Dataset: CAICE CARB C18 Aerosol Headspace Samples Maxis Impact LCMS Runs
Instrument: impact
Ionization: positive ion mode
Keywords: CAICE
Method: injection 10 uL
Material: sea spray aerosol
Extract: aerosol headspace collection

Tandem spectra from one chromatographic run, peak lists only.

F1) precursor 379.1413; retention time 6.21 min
119.0585	83
120.9756	59
121.0260	59
156.8948	58
185.1362	60
211.0338	64
223.1303	64
231.1259	61
234.9234	66
240.9755	61
274.9746	100
300.1158	59
306.1087	59
341.1288	59

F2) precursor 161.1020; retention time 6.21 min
98.9777	10
100.1052	11
104.9863	6
110.8551	8
118.0797	8
119.0556	32
131.0559	8
132.0690	22
133.0703	9
145.0226	9
145.0742	100
146.0826	33
147.0822	7
147.1060	9

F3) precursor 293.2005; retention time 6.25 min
76.9037	24
149.0239	100
157.0220	24
167.0876	23
167.1272	29
181.0571	26
185.9274	29
189.1108	24
199.1145	32
207.1234	24
240.0936	22
248.1093	22
251.0938	33
291.1615	56

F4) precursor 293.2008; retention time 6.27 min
93.1049	30
108.0569	29
124.0153	25
139.0505	27
149.0218	100
157.0579	49
165.0156	25
167.9164	26
169.0635	24
175.0629	28
199.1125	31
209.0905	39
232.2066	25
291.1606	51

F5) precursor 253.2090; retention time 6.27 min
113.0598	36
118.9213	10
119.0818	12
127.0720	34
129.0895	14
132.9576	9
135.0823	9
141.0910	100
142.0952	9
153.0868	16
169.1180	10
195.1359	11
197.1544	18
209.1910	9

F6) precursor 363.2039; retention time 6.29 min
109.0617	44
179.0637	48
191.1176	52
209.0510	50
226.9098	49
245.8808	50
262.0859	55
274.9664	44
277.1459	100
278.0682	50
293.2178	57
323.1226	44
353.1551	50
361.2378	64

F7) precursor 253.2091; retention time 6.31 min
93.0684	9
113.0600	20
127.0744	28
129.0865	11
132.9577	25
135.1165	18
137.0969	9
141.0914	100
142.0930	12
153.0902	14
153.1275	17
154.0928	8
167.1091	26
197.1581	18

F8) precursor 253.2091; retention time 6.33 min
123.1171	10
125.0957	9
127.0759	27
129.0935	10
132.9589	21
135.1171	12
141.0914	100
142.0940	15
142.9549	18
150.9679	11
167.1452	8
167.9157	10
178.9201	8
197.1299	10

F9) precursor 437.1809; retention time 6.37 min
121.0983	88
149.0132	88
161.0597	89
180.0205	84
208.0232	84
209.0972	81
209.1461	95
219.0973	95
257.1328	100
295.1636	81
343.1266	84
358.0341	93
368.1685	100
427.3538	84

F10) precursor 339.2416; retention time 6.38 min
98.9803	84
145.9654	94
164.0719	89
171.0553	87
185.0418	100
193.0858	82
196.9179	94
215.0978	90
223.1333	86
245.0772	94
247.9747	90
254.1092	87
274.9503	97
295.8973	89

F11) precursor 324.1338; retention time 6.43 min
95.0838	6
101.0233	6
115.0380	30
116.0412	7
121.1018	6
123.1160	100
124.1181	6
143.0823	6
155.0325	85
156.0331	7
235.0883	6
277.1416	64
278.1472	8
279.1197	17

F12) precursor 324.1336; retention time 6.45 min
101.0255	21
115.0374	64
123.1166	71
124.1205	13
139.0717	11
155.0301	100
185.9302	10
212.1391	11
226.0094	10
233.1512	13
234.1472	11
277.1397	54
278.1451	14
279.1171	10

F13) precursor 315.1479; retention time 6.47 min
121.0918	85
123.1090	71
125.0228	72
147.0815	76
153.0948	82
190.8815	71
199.0108	89
223.1485	79
225.0388	68
229.0449	100
234.9756	71
256.9714	79
265.1309	68
293.0003	81

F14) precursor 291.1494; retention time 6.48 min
116.0607	15
119.0499	11
130.0872	10
131.0854	100
132.0854	20
142.9587	13
167.9124	14
172.0007	10
203.1100	39
234.0863	11
247.1021	14
248.0981	20
274.1389	15
275.2010	18

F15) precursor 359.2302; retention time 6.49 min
129.0185	66
154.0805	70
179.0653	70
184.8848	66
193.0138	78
195.0692	65
228.0571	70
246.2022	77
253.1336	100
256.9688	100
289.2136	74
304.1776	78
355.1012	66
357.1689	74

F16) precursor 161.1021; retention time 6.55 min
57.9578	10
98.9710	15
101.0366	7
103.9559	10
107.0731	9
118.9653	5
119.0575	6
121.0654	7
125.1228	9
131.0646	18
132.0688	27
145.0771	100
146.0827	13
161.1060	30

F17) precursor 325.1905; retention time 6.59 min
105.0659	55
108.0879	63
113.0921	54
151.0715	63
167.1093	57
175.0190	59
178.1257	64
225.0596	61
237.1448	87
239.0565	59
247.0017	55
269.1792	100
277.1406	62
309.1960	85

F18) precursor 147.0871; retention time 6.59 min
46.9195	12
118.0518	8
119.0608	12
121.9656	11
122.0214	11
123.9644	11
124.0153	10
129.0663	5
131.0596	27
132.0689	100
134.0292	7
134.0706	8
147.0903	33

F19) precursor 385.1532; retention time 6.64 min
73.0739	9
109.0286	9
119.0485	100
119.0695	9
121.0659	10
192.1887	9
213.0146	9
222.9731	9
225.0536	8
239.1548	10
246.1492	10
299.0217	8
319.1921	9
325.2318	9

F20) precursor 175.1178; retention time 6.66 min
98.9774	14
102.0647	9
110.1090	9
116.9717	9
132.0677	100
136.0466	12
142.9396	12
144.0592	11
145.0771	9
146.0909	11
156.1338	11
157.1044	9
169.0742	10
173.1076	18

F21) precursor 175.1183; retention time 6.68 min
98.9709	12
115.0377	10
117.0600	11
128.0617	10
132.0683	100
145.0747	16
149.0206	10
157.0751	18
159.0897	21
160.1077	10
163.0495	11
167.0220	11
173.1096	23
175.1220	72

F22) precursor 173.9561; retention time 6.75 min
98.9744	28
116.9651	10
119.0628	12
129.0345	11
131.0587	33
132.0674	100
133.0698	17
145.0765	21
157.0742	20
157.1116	11
158.0815	26
159.0894	19
160.0893	13
160.1157	12

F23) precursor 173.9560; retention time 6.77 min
98.9695	22
103.0958	15
104.0450	21
110.0379	16
119.0585	15
131.0605	67
132.0677	100
133.0703	24
146.0780	15
156.0664	18
157.0757	28
158.0825	34
159.0879	30
160.1069	16

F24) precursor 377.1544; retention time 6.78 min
98.9782	13
226.1435	13
229.8186	13
259.0300	14
260.1513	14
263.0074	13
271.0727	14
291.1340	15
317.1430	70
335.0700	14
335.1531	100
337.1555	19
353.1660	23
354.1674	16

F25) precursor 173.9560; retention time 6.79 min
62.0787	13
98.9635	11
120.0630	10
121.0544	9
131.0589	35
132.0666	100
133.0696	17
145.0749	9
146.0757	9
148.9741	10
158.0840	19
160.9862	10
172.0969	9
172.1151	9

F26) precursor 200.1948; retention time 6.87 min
94.8827	12
98.9741	100
115.0314	13
116.9526	15
116.9735	14
118.9650	14
124.0266	15
126.9697	14
131.0623	28
139.9994	12
145.0996	13
157.0871	12
158.9721	13
184.1127	13

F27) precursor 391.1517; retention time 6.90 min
110.0986	73
159.0797	80
159.1901	82
207.0607	71
272.9164	80
277.1410	85
291.0363	79
294.8824	88
306.0328	79
333.2386	79
340.2265	79
349.1721	92
353.1333	100
354.1766	74

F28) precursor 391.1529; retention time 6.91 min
85.0071	66
138.9709	68
149.0885	76
172.9383	71
175.1472	100
216.0088	64
228.7591	68
244.0914	67
245.0306	75
277.1508	86
278.0056	71
291.2058	72
333.0316	74
348.2919	71

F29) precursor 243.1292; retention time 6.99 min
98.9734	100
100.9748	15
102.9707	15
119.0499	13
142.9479	16
149.9614	15
152.0851	15
158.9971	14
179.0052	13
196.0704	14
200.9877	16
213.9414	14
222.9968	14
243.1321	17

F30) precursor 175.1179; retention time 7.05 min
98.9736	19
98.9942	11
104.0452	10
119.0574	18
131.0579	30
132.0691	100
133.0704	12
143.0621	11
145.0772	28
157.0785	10
157.9755	9
158.0804	11
172.1181	9
173.1078	17
